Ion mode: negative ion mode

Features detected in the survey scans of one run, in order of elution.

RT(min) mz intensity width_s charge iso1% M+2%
16.92 135.906 1.2e1 6 - - -
16.92 681.509 6.1e0 8 - - -
16.94 118.930 7.1e0 14 - - -
16.94 146.899 7.1e0 8 - - -
16.94 125.925 5.1e0 7 - - -
16.95 142.886 1.1e1 7 - - -
16.97 219.985 1.0e1 7 - - -
17.00 144.887 2.1e1 8 - - -
17.00 486.293 1.3e1 8 - - -
17.00 927.232 9.1e0 14 - - -
17.00 159.894 9.1e0 19 - - -
17.00 425.268 3.0e0 9 - - -
17.02 146.888 1.5e1 6 - - -
17.02 132.923 1.2e1 11 - - -
17.02 637.152 1.1e1 9 - - -
17.04 325.188 2.0e1 22 - - -
17.04 162.897 1.6e1 6 - - -
17.06 176.844 1.6e1 24 - - -
17.06 517.134 8.2e0 9 - - -
17.07 653.474 9.1e0 6 - - -
17.07 160.898 8.7e0 10 - - -
17.09 714.198 1.4e1 11 - - -
17.09 381.712 1.1e1 9 - - -
17.11 167.876 1.6e1 6 - - -
17.11 144.920 1.1e1 6 - - -
17.11 265.146 9.1e0 17 - - -
17.12 142.886 1.5e1 10 - - -
17.12 236.816 6.1e0 13 - - -
17.14 219.985 1.1e1 5 - - -
17.14 135.902 1.0e1 17 - - -
17.14 171.876 4.1e0 10 - - -
17.16 202.854 1.0e1 23 - - -
17.16 483.635 5.1e0 9 - - -
17.19 681.521 7.1e0 8 - - -
17.21 102.932 1.7e1 9 - - -
17.21 705.449 1.2e1 13 - - -
17.21 927.228 1.0e1 12 - - -
17.21 185.861 8.1e0 7 - - -
17.21 191.023 5.4e0 8 - - -
17.23 637.144 1.5e1 10 - - -
17.24 397.231 1.8e1 13 - - -
17.24 158.898 1.0e1 7 - - -
17.24 160.889 9.1e0 18 - - -
17.26 219.982 1.3e1 13 - - -
17.26 244.822 1.0e1 16 - - -
17.26 114.931 9.1e0 8 - - -
17.28 178.843 2.0e1 19 - - -
17.28 638.150 8.9e0 5 - - -
17.28 216.846 7.1e0 7 - - -
17.28 148.902 4.1e0 11 - - -
17.28 140.906 3.0e0 12 - - -
17.28 719.143 3.0e0 7 - - -
17.29 691.536 1.0e1 16 - - -
17.29 132.924 9.1e0 15 - - -
17.31 143.895 3.0e0 12 - - -
17.33 714.173 1.8e1 12 - - -
17.33 325.182 1.4e1 8 - - -
17.33 169.876 1.2e1 12 - - -
17.33 132.993 5.8e0 7 - - -
17.34 146.905 8.9e0 6 - - -
17.36 176.847 1.8e1 12 - - -
17.36 294.181 1.3e1 7 - - -
17.36 216.853 9.9e0 9 - - -
17.38 486.279 1.6e1 7 - - -
17.38 125.931 6.1e0 8 - - -
17.40 134.894 1.2e1 15 - - -
17.40 197.854 4.8e0 9 - - -
17.41 681.540 1.9e1 8 - - -
17.41 115.002 6.1e0 7 - - -
17.43 198.865 1.3e1 10 - - -
17.43 790.211 7.1e0 10 - - -
17.45 118.927 1.0e1 10 - - -
17.45 300.785 5.1e0 6 - - -
17.45 381.718 4.1e0 11 - - -
17.46 425.104 1.9e1 13 - - -
17.46 169.984 1.4e1 21 - - -
17.48 383.708 1.7e1 7 - - -
17.50 144.881 1.4e1 9 - - -
17.51 667.518 1.7e1 8 - - -
17.53 144.887 2.3e1 8 - - -
17.53 691.545 1.3e1 9 - - -
17.53 294.178 1.3e1 13 - - -
17.53 441.255 1.2e1 14 - - -
17.55 184.863 1.6e1 10 - - -
17.55 176.844 1.3e1 12 - - -
17.55 164.894 8.1e0 10 - - -
17.57 142.886 1.3e1 4 - - -
17.58 159.893 1.2e1 16 - - -
17.58 353.191 5.1e0 9 - - -
17.60 714.196 2.1e1 6 - - -
17.60 132.922 1.3e1 9 - - -
17.62 178.843 2.3e1 16 - - -
17.63 695.550 1.5e1 10 - - -
17.63 102.932 8.1e0 10 - - -
17.65 278.986 7.5e0 7 - - -
17.67 113.990 6.1e0 12 - - -
17.68 144.921 2.5e1 12 - - -
17.68 101.935 2.1e1 19 - - -
17.68 171.875 1.5e1 6 - - -
17.70 157.014 1.6e1 7 - - -
